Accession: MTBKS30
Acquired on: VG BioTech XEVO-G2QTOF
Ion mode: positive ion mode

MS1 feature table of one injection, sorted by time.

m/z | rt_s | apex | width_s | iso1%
497.907 | 44 | 3.1e2 | 5 | -
107.000 | 44 | 2.9e2 | 5 | -
100.024 | 44 | 2.4e2 | 5 | -
536.891 | 44 | 2.1e2 | 5 | -
95.044 | 44 | 1.2e2 | 7 | -
271.946 | 45 | 3.4e2 | 4 | -
66.018 | 45 | 3.0e2 | 5 | -
88.040 | 52 | 2.1e2 | 7 | -
116.035 | 53 | 3.1e2 | 6 | -
109.028 | 56 | 3.7e2 | 7 | -
163.060 | 56 | 3.5e2 | 7 | -
203.050 | 56 | 2.5e2 | 8 | -
215.054 | 56 | 1.4e2 | 9 | -
441.106 | 57 | 3.7e2 | 3 | -
144.102 | 57 | 3.7e2 | 7 | -
613.159 | 57 | 3.6e2 | 5 | -
837.126 | 57 | 3.3e2 | 3 | -
69.033 | 57 | 3.1e2 | 7 | -
139.042 | 57 | 2.0e2 | 8 | -
351.072 | 57 | 1.6e2 | 12 | -
294.003 | 58 | 3.8e2 | 5 | -
664.118 | 58 | 3.3e2 | 7 | -
384.074 | 58 | 2.9e2 | 8 | -
531.067 | 58 | 2.1e2 | 8 | -
233.980 | 58 | 2.0e2 | 4 | -
130.085 | 59 | 2.7e2 | 4 | -
304.069 | 59 | 2.4e2 | 8 | -
442.962 | 59 | 1.5e2 | 8 | -
160.107 | 60 | 2.2e2 | 4 | -
98.981 | 61 | 1.9e2 | 8 | -
157.008 | 63 | 2.8e2 | 6 | -
113.962 | 65 | 1.4e2 | 11 | -
159.945 | 65 | 1.7e2 | 8 | -
290.079 | 65 | 1.4e2 | 3 | -
131.036 | 65 | 1.3e2 | 7 | -
84.046 | 66 | 3.4e2 | 5 | -
291.067 | 66 | 2.7e2 | 5 | -
245.057 | 66 | 2.3e2 | 4 | -
180.055 | 66 | 1.9e2 | 7 | -
231.968 | 66 | 1.7e2 | 5 | -
340.083 | 66 | 1.6e2 | 8 | -
181.046 | 66 | 1.4e2 | 5 | -
100.039 | 67 | 3.1e2 | 4 | -
230.987 | 67 | 2.9e2 | 8 | -
89.023 | 67 | 2.8e2 | 8 | -
363.971 | 67 | 2.2e2 | 8 | -
99.008 | 67 | 1.3e2 | 4 | -
229.974 | 68 | 3.6e2 | 5 | -
113.022 | 68 | 1.4e2 | 3 | -
605.017 | 68 | 1.3e2 | 4 | -
229.130 | 68 | 3.2e2 | 5 | -
262.090 | 68 | 3.0e2 | 4 | -
172.061 | 68 | 1.7e2 | 12 | -
131.032 | 68 | 1.6e2 | 5 | -
175.026 | 69 | 2.3e2 | 11 | -
364.978 | 69 | 1.7e2 | 4 | -
367.999 | 69 | 1.3e2 | 3 | -
234.063 | 69 | 1.2e2 | 6 | -
256.130 | 69 | 2.8e2 | 6 | -
202.948 | 71 | 3.9e2 | 11 | -
229.950 | 71 | 1.5e2 | 7 | -
174.078 | 72 | 2.2e2 | 6 | -
136.061 | 72 | 1.8e2 | 4 | -
119.093 | 72 | 1.2e2 | 4 | -
118.942 | 72 | 1.2e2 | 7 | -
174.074 | 72 | 3.4e2 | 6 | -
128.951 | 73 | 2.6e2 | 10 | -
129.113 | 73 | 1.3e2 | 3 | -
104.106 | 73 | 1.2e2 | 8 | -
277.932 | 73 | 1.5e2 | 3 | -
124.039 | 73 | 1.3e2 | 3 | -
84.042 | 74 | 2.5e2 | 2 | -
133.033 | 74 | 1.7e2 | 2 | -
113.965 | 74 | 1.6e2 | 11 | -
116.069 | 74 | 1.2e2 | 5 | -
251.066 | 74 | 1.6e2 | 7 | -
115.035 | 74 | 1.2e2 | 8 | -
263.026 | 75 | 1.6e2 | 2 | -
246.089 | 75 | 1.3e2 | 3 | -
302.069 | 75 | 2.7e2 | 3 | -
144.104 | 75 | 2.5e2 | 3 | -
189.041 | 75 | 1.5e2 | 3 | -
277.033 | 76 | 2.5e2 | 6 | -
134.047 | 76 | 1.4e2 | 4 | -
307.078 | 77 | 3.3e2 | 5 | -
101.023 | 77 | 1.7e2 | 1 | -
203.052 | 77 | 1.2e2 | 4 | -
129.021 | 77 | 3.7e2 | 3 | -
143.960 | 77 | 1.3e2 | 8 | -
130.966 | 78 | 2.9e2 | 4 | -
348.070 | 78 | 2.7e2 | 7 | -
263.958 | 80 | 4.0e2 | 4 | -
104.052 | 80 | 2.2e2 | 6 | -
102.056 | 80 | 1.8e2 | 5 | -
143.956 | 80 | 1.3e2 | 7 | -
283.208 | 80 | 1.2e2 | 5 | -
305.968 | 80 | 2.1e2 | 10 | -
231.098 | 81 | 3.9e2 | 10 | -
345.126 | 81 | 3.3e2 | 8 | -
245.088 | 81 | 2.9e2 | 5 | -
